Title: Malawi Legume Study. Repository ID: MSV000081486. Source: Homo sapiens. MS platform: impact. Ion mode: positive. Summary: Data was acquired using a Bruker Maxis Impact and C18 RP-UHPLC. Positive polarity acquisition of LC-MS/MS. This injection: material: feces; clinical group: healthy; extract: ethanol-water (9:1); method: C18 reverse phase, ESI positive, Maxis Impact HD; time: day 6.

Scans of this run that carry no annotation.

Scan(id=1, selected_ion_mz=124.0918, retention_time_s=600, peak_mz=np.array([124.0910, 122.0991, 116.9773, 108.0577, 83.0615, 82.0729]), relInt=np.array([1000, 8, 6, 7, 12, 7]))

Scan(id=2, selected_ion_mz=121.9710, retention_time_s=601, peak_mz=np.array([121.9698, 105.0713, 81.0758]), relInt=np.array([1000, 64, 76]))

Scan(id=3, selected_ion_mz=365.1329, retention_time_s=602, peak_mz=np.array([365.1371, 322.1718, 299.0960, 289.1159, 255.9857, 227.0682, 227.0228, 226.9534, 199.1289, 177.9771, 163.0010, 160.0421, 158.9672, 146.0706, 90.9802, 87.0926]), relInt=np.array([321, 49, 64, 55, 58, 83, 86, 915, 55, 73, 107, 70, 1000, 49, 936, 70]))

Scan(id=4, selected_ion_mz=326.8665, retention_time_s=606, peak_mz=np.array([291.1556, 286.9921, 286.9583, 281.8837, 270.1516, 261.8974, 218.1030, 215.8905, 199.0992, 190.9700, 190.0257, 188.9076, 183.0302, 171.0827, 164.1194, 159.9699, 158.9680, 150.1161, 138.1366, 120.9926, 91.9860, 90.9812]), relInt=np.array([42, 36, 59, 31, 44, 107, 55, 38, 40, 61, 54, 33, 34, 33, 42, 40, 669, 40, 61, 40, 48, 1000]))

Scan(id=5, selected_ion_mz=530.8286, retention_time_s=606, peak_mz=np.array([527.4677, 527.3633, 490.8982, 487.8963, 416.2858, 406.9571, 404.1673, 392.9995, 363.9301, 363.8793, 363.0007, 362.9287, 336.9799, 326.9746, 309.1323, 304.9795, 281.0153, 261.1468, 258.9619, 257.0718, 230.0143, 227.9634, 226.9555, 216.9201, 209.0770, 158.9674, 158.9395, 90.9813]), relInt=np.array([32, 32, 32, 32, 31, 37, 31, 40, 37, 28, 38, 118, 28, 52, 32, 37, 43, 32, 32, 40, 34, 64, 1000, 34, 29, 301, 34, 485]))

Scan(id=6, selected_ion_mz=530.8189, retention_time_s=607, peak_mz=np.array([491.9865, 395.2156, 392.9378, 387.1541, 368.0015, 366.9896, 365.0198, 363.9233, 362.9397, 349.9982, 326.9477, 294.9412, 258.9607, 255.9299, 227.9577, 226.9543, 226.9023, 205.0848, 200.9572, 195.0939, 191.0334, 190.9289, 159.1244, 158.9672, 158.9410, 129.9863, 90.9787, 87.9130]), relInt=np.array([32, 25, 30, 26, 27, 40, 26, 33, 42, 23, 32, 45, 24, 21, 33, 1000, 39, 27, 31, 45, 26, 38, 57, 223, 36, 19, 127, 30]))

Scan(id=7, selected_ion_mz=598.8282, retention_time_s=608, peak_mz=np.array([596.6121, 596.5582, 596.4227, 596.2108, 553.1371, 532.9368, 530.8657, 528.3105, 461.2045, 430.9152, 430.8871, 408.9438, 366.4284, 366.1515, 362.9301, 337.0922, 315.1945, 311.1668, 294.9392, 290.9732, 285.9482, 283.2687, 251.1313, 226.9549, 200.9576, 191.0162, 158.9673, 90.9815]), relInt=np.array([43, 54, 60, 49, 39, 39, 47, 43, 66, 111, 58, 45, 58, 37, 324, 47, 37, 58, 227, 41, 41, 45, 49, 1000, 45, 66, 171, 264]))

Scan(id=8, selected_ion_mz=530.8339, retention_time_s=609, peak_mz=np.array([529.3167, 463.0127, 430.7526, 382.9050, 362.9330, 329.0532, 326.8762, 325.0303, 298.9734, 294.9393, 294.0982, 280.9777, 278.9530, 276.9871, 269.1099, 226.9523, 226.9106, 224.9504, 216.9254, 191.9014, 191.0322, 165.0138, 163.0074, 159.9714, 158.9673, 135.0032, 107.9740, 90.9789]), relInt=np.array([41, 34, 35, 30, 103, 50, 49, 34, 42, 41, 43, 32, 46, 30, 31, 1000, 65, 32, 53, 34, 27, 31, 46, 27, 253, 39, 36, 108]))

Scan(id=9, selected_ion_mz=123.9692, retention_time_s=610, peak_mz=np.array([123.9685, 107.0693, 84.0882, 83.0647]), relInt=np.array([1000, 321, 255, 547]))

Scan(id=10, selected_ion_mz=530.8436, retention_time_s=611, peak_mz=np.array([530.8400, 529.2856, 529.1840, 528.3624, 528.3113, 490.9735, 465.2767, 418.9490, 415.9770, 396.9992, 374.9661, 362.9283, 349.0099, 329.2374, 305.2946, 294.9472, 266.9442, 227.9538, 226.9533, 203.0325, 200.9521, 190.9747, 186.8964, 158.9677, 148.9574, 105.0072, 90.9818, 82.9541]), relInt=np.array([40, 40, 29, 29, 32, 31, 31, 60, 31, 38, 32, 122, 29, 44, 34, 65, 38, 71, 1000, 35, 63, 38, 41, 320, 37, 31, 234, 53]))

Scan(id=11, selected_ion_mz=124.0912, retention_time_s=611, peak_mz=np.array([124.0910, 115.9678, 84.0701, 83.0662]), relInt=np.array([1000, 9, 7, 22]))

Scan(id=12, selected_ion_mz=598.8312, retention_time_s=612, peak_mz=np.array([532.0121, 512.9551, 464.9824, 430.8905, 426.9315, 394.8819, 366.3896, 362.9258, 350.9848, 336.9793, 335.2248, 328.3096, 294.9398, 275.2351, 269.0152, 265.0208, 256.9766, 239.1054, 226.9522, 213.9467, 203.0490, 200.9512, 197.0237, 195.0113, 158.9656, 142.0778, 140.0730, 90.9791]), relInt=np.array([58, 58, 95, 88, 51, 73, 49, 508, 75, 54, 61, 49, 280, 54, 88, 49, 63, 78, 1000, 56, 51, 100, 49, 73, 195, 73, 80, 68]))

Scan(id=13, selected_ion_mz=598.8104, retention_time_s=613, peak_mz=np.array([596.6108, 596.3715, 559.4908, 532.9409, 527.9288, 463.2798, 430.9177, 419.1140, 394.9761, 392.8751, 379.1924, 364.9089, 362.9262, 295.8900, 294.9417, 256.9949, 242.9204, 228.9486, 226.9527, 216.9209, 200.9360, 189.0176, 185.1395, 162.9972, 159.9724, 158.9663, 132.9960, 90.9815]), relInt=np.array([85, 48, 75, 71, 48, 63, 222, 52, 65, 50, 75, 56, 196, 44, 73, 75, 60, 71, 1000, 58, 61, 58, 56, 48, 52, 389, 52, 242]))

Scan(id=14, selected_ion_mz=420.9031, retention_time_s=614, peak_mz=np.array([372.9750, 361.2324, 354.9780, 352.9563, 352.9097, 351.9242, 350.9577, 335.2294, 334.0393, 320.1426, 286.9725, 262.0254, 254.9846, 227.9511, 226.9503, 218.9223, 216.9252, 216.8940, 195.9520, 184.8732, 166.9952, 158.9659, 158.9488, 146.9849, 133.9761, 120.9919, 90.9822, 80.9539]), relInt=np.array([137, 137, 137, 176, 137, 209, 150, 255, 163, 203, 255, 170, 392, 144, 1000, 209, 628, 131, 150, 131, 176, 150, 150, 222, 150, 183, 359, 288]))

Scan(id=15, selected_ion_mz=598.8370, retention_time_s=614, peak_mz=np.array([596.9769, 596.5906, 596.3745, 559.3267, 524.8984, 464.8714, 463.0517, 460.8858, 444.9402, 436.9358, 431.2170, 430.9117, 430.8795, 399.1762, 362.9297, 275.1568, 275.0600, 272.9704, 268.9993, 258.9597, 226.9559, 226.9044, 200.9783, 190.9243, 184.8943, 159.9785, 158.9671, 90.9820]), relInt=np.array([96, 93, 60, 71, 79, 58, 60, 63, 68, 55, 63, 134, 55, 63, 318, 58, 71, 55, 60, 58, 1000, 126, 58, 58, 71, 68, 573, 375]))

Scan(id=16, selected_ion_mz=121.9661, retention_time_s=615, peak_mz=np.array([122.1028, 122.0709, 121.9699]), relInt=np.array([175, 75, 1000]))

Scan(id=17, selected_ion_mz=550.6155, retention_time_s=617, peak_mz=np.array([549.1122, 548.6144, 548.5636, 548.3537, 530.6894, 509.0082, 505.8194, 484.9734, 438.3026, 411.9215, 391.2892, 345.2482, 333.6515, 311.9355, 308.8480, 299.2923, 298.3457, 296.3303, 243.9419, 226.9557, 216.9248, 197.1995, 162.9964, 159.1308, 158.9683, 140.0678, 128.9558, 90.9829]), relInt=np.array([146, 146, 248, 153, 234, 248, 219, 161, 212, 153, 234, 182, 234, 226, 146, 190, 1000, 467, 241, 190, 343, 292, 146, 204, 139, 146, 256, 380]))

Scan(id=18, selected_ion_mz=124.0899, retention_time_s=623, peak_mz=np.array([124.0907, 107.0668, 84.0695, 83.0663, 82.9418]), relInt=np.array([1000, 9, 11, 34, 9]))

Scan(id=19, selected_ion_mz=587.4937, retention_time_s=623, peak_mz=np.array([584.4887, 579.4707, 544.9490, 540.1523, 459.0207, 449.1388, 448.9973, 389.2334, 362.9286, 354.8895, 336.9259, 317.0743, 311.9277, 310.9507, 283.2948, 280.3045, 249.0622, 226.9558, 222.9779, 217.0843, 216.9112, 200.9564, 190.9728, 158.9691, 148.9466, 106.9668, 87.9793, 80.9578]), relInt=np.array([586, 400, 257, 300, 286, 257, 257, 428, 286, 386, 286, 286, 300, 328, 486, 457, 300, 1000, 300, 243, 386, 457, 300, 643, 471, 328, 257, 400]))

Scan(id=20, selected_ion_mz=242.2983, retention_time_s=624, peak_mz=np.array([195.9367, 192.8829, 175.0657, 172.9870, 161.9619, 107.9681, 106.9521, 90.9808, 85.1063]), relInt=np.array([305, 424, 373, 305, 373, 967, 407, 339, 1000]))

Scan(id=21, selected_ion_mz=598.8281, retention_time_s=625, peak_mz=np.array([596.5985, 595.4168, 556.9836, 539.0129, 535.1120, 504.9201, 488.9360, 460.8686, 430.9056, 395.0078, 394.8890, 393.1284, 374.9391, 362.9556, 362.9250, 328.3156, 313.3335, 294.9381, 228.9554, 227.9524, 226.9529, 200.9546, 190.9702, 178.1236, 158.9651, 120.9926, 90.9825, 90.9687]), relInt=np.array([135, 68, 109, 74, 71, 71, 68, 90, 219, 71, 80, 74, 113, 84, 296, 74, 77, 386, 68, 109, 1000, 129, 68, 84, 219, 90, 87, 93]))

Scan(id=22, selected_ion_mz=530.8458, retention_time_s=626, peak_mz=np.array([489.0052, 463.9821, 462.9634, 460.9877, 441.9850, 398.0317, 391.9977, 362.9256, 361.1420, 327.0353, 325.9951, 325.0231, 324.8317, 322.9713, 315.0302, 256.9678, 227.9560, 227.0255, 226.9542, 210.0517, 200.9357, 191.0384, 160.9726, 159.9708, 158.9670, 156.9429, 151.0192, 90.9827]), relInt=np.array([50, 35, 28, 25, 28, 42, 29, 29, 32, 31, 28, 24, 32, 28, 34, 39, 45, 34, 1000, 31, 28, 27, 27, 31, 250, 46, 28, 250]))

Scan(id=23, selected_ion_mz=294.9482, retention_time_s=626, peak_mz=np.array([277.2465, 252.9001, 248.9662, 237.1087, 227.0991, 226.9534, 226.9244, 224.9686, 199.9919, 182.9026, 172.0868, 159.9718, 158.9667, 152.9746, 124.0946, 115.9673, 93.0357, 91.9643, 90.9818]), relInt=np.array([18, 15, 18, 22, 21, 576, 59, 31, 22, 19, 19, 34, 606, 23, 22, 14, 22, 15, 1000]))

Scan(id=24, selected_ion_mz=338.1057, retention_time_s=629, peak_mz=np.array([338.1043, 336.1662, 336.1399, 296.2933, 272.9795, 270.9836, 269.9608, 232.9646, 209.0955, 207.0648, 202.0281, 190.8691, 184.9804, 158.9575, 132.9867]), relInt=np.array([1000, 145, 127, 145, 197, 121, 139, 110, 98, 179, 116, 104, 121, 98, 156]))

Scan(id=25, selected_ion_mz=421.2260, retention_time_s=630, peak_mz=np.array([421.2298, 419.3364, 419.2772, 419.2060, 419.1302, 355.1580, 352.8017, 345.1577, 338.0902, 321.1494, 256.9071, 226.9506, 218.9200, 216.9254, 186.9952, 158.9600, 148.9917, 146.9833, 90.9804]), relInt=np.array([1000, 73, 54, 54, 65, 62, 54, 49, 51, 138, 43, 92, 51, 182, 68, 57, 43, 119, 70]))

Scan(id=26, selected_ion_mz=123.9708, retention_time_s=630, peak_mz=np.array([107.0665, 83.0653, 82.0692]), relInt=np.array([160, 1000, 286]))

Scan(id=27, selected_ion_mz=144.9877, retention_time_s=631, peak_mz=np.array([144.9864, 133.9641, 131.9655, 131.9419, 125.0036, 123.9691, 122.9750, 122.9495, 121.9703]), relInt=np.array([215, 21, 127, 12, 10, 46, 16, 12, 1000]))
